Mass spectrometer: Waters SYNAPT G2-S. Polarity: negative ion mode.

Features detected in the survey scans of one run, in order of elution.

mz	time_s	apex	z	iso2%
215.134	1068	2.7e2	-	-
362.188	1068	2.7e2	-	-
365.187	1068	2.7e2	-	-
281.139	1068	2.6e2	-	-
569.303	1068	2.6e2	-	-
355.276	1068	1.8e2	-	-
301.162	1071	2.7e2	-	-
471.312	1071	2.4e2	-	-
738.608	1071	2.1e2	-	-
285.131	1071	2.0e2	-	-
234.154	1075	2.8e2	-	-
473.134	1075	2.7e2	-	-
168.038	1075	2.6e2	-	-
616.313	1075	2.5e2	-	-
710.579	1075	2.5e2	-	-
381.182	1075	2.3e2	-	-
102.943	1075	1.8e2	-	-
476.135	1078	2.6e2	-	-
185.089	1078	2.1e2	-	-
479.220	1081	2.8e2	-	-
267.124	1081	2.6e2	-	-
253.111	1081	2.5e2	-	-
282.252	1081	2.4e2	-	-
271.191	1081	2.3e2	-	-
1089.920	1081	2.3e2	-	-
499.338	1081	2.1e2	-	-
339.002	1081	1.8e2	-	-
395.376	1084	2.8e2	-	-
341.262	1084	2.7e2	-	-
144.055	1084	2.3e2	-	-
655.375	1084	2.3e2	-	-
331.184	1084	2.1e2	-	-
209.159	1084	2.1e2	-	-
376.893	1084	2.0e2	-	-
429.268	1087	2.7e2	-	-
183.018	1087	2.7e2	-	-
1104.947	1087	2.6e2	-	-
354.194	1087	2.4e2	-	-
640.408	1087	2.1e2	-	-
281.102	1087	2.0e2	-	-
186.895	1087	2.0e2	-	-
278.144	1090	2.8e2	-	-
222.845	1090	2.5e2	-	-
251.167	1090	2.2e2	-	-
203.066	1093	2.6e2	-	-
921.632	1093	2.2e2	-	-
224.133	1096	2.6e2	-	-
257.176	1096	2.5e2	-	-
248.167	1096	2.3e2	-	-
627.413	1096	2.2e2	-	-
500.827	1096	2.2e2	-	-
170.841	1096	2.1e2	-	-
529.398	1096	2.1e2	-	-
244.987	1100	2.6e2	-	-
299.184	1100	2.4e2	-	-
505.326	1100	2.4e2	-	-
251.018	1104	2.6e2	-	-
341.135	1104	2.5e2	-	-
232.936	1104	2.5e2	-	-
463.289	1104	2.4e2	-	-
474.138	1104	2.0e2	-	-
305.174	1104	1.8e2	-	-
339.247	1107	2.6e2	-	-
265.181	1107	2.3e2	-	-
299.198	1110	2.8e2	-	-
173.126	1110	2.4e2	-	-
351.134	1110	2.0e2	-	-
301.162	1113	2.5e2	-	-
345.129	1113	2.3e2	-	-
444.871	1113	2.1e2	-	-
432.847	1113	2.1e2	-	-
136.873	1113	2.1e2	-	-
728.585	1113	1.7e2	-	-
362.158	1116	2.8e2	-	-
517.362	1116	2.8e2	-	-
247.172	1116	2.7e2	-	-
614.354	1116	2.2e2	-	-
966.580	1116	2.0e2	-	-
365.225	1119	2.6e2	-	-
510.122	1119	2.1e2	-	-
187.141	1119	2.1e2	-	-
569.268	1119	1.9e2	-	-
220.970	1122	2.8e2	-	-
272.231	1122	2.7e2	-	-
281.138	1122	2.4e2	-	-
237.152	1122	2.1e2	-	-
141.012	1122	2.0e2	-	-
756.615	1122	2.0e2	-	-
459.305	1122	1.9e2	-	-
366.866	1122	1.7e2	-	-
367.204	1125	2.8e2	-	-
376.892	1125	2.7e2	-	-
471.312	1125	2.7e2	-	-
92.940	1125	2.6e2	-	-
383.132	1125	2.5e2	-	-
362.188	1125	2.3e2	-	-
365.188	1125	2.2e2	-	-
290.138	1125	2.1e2	-	-
281.103	1125	1.8e2	-	-
293.137	1128	2.6e2	-	-
69.008	1128	2.6e2	-	-
336.222	1128	2.5e2	-	-
469.263	1128	2.4e2	-	-
381.363	1128	2.4e2	-	-
313.173	1128	2.0e2	-	-
172.949	1133	2.8e2	-	-
179.045	1133	2.4e2	-	-
215.042	1133	2.2e2	-	-
339.170	1133	2.1e2	-	-
378.146	1133	2.0e2	-	-
308.148	1133	2.0e2	-	-
738.609	1133	1.8e2	-	-
309.203	1136	2.8e2	-	-
315.191	1136	2.8e2	-	-
248.169	1136	2.6e2	-	-
239.065	1136	2.4e2	-	-
321.238	1136	2.2e2	-	-
214.150	1136	2.2e2	-	-
170.841	1136	1.9e2	-	-
399.261	1139	2.8e2	-	-
533.356	1139	2.6e2	-	-
499.339	1139	2.4e2	-	-
182.868	1139	2.3e2	-	-
278.961	1139	2.3e2	-	-
365.144	1139	2.2e2	-	-
238.075	1139	2.2e2	-	-
179.867	1139	2.1e2	-	-
117.931	1139	2.0e2	-	-
397.144	1139	1.9e2	-	-
177.868	1142	2.4e2	-	-
415.303	1142	2.4e2	-	-
299.147	1142	2.0e2	-	-
265.109	1142	1.7e2	-	-
232.934	1145	2.5e2	-	-
241.110	1145	2.1e2	-	-
140.020	1145	2.0e2	-	-
271.191	1145	2.0e2	-	-
391.240	1145	1.9e2	-	-
208.992	1148	2.6e2	-	-
723.523	1148	2.3e2	-	-
390.866	1148	2.2e2	-	-
228.165	1148	2.2e2	-	-
275.961	1148	1.9e2	-	-
223.102	1148	1.9e2	-	-
533.262	1148	1.9e2	-	-
835.549	1148	1.7e2	-	-
481.310	1151	2.7e2	-	-
568.806	1151	2.6e2	-	-
290.060	1151	2.6e2	-	-
171.056	1151	2.5e2	-	-
338.201	1151	2.4e2	-	-
258.052	1151	2.3e2	-	-
714.789	1151	2.2e2	-	-
432.847	1151	2.1e2	-	-
265.182	1151	2.0e2	-	-
210.083	1151	1.7e2	-	-
341.135	1154	2.8e2	-	-
497.309	1154	2.1e2	-	-
85.003	1154	2.0e2	-	-
117.939	1157	2.2e2	-	-
300.122	1157	2.0e2	-	-
333.931	1162	2.7e2	-	-
724.818	1162	2.4e2	-	-
458.850	1165	2.6e2	-	-
420.888	1165	2.5e2	-	-
514.864	1165	2.5e2	-	-
129.051	1168	2.9e2	-	-
145.046	1168	1.7e2	-	-
116.997	1171	2.0e2	-	-
352.910	1171	1.9e2	-	-
180.083	1171	1.2e2	-	-
300.899	1174	1.4e2	-	-
288.934	1180	2.7e2	-	-
145.908	1183	1.4e2	-	-
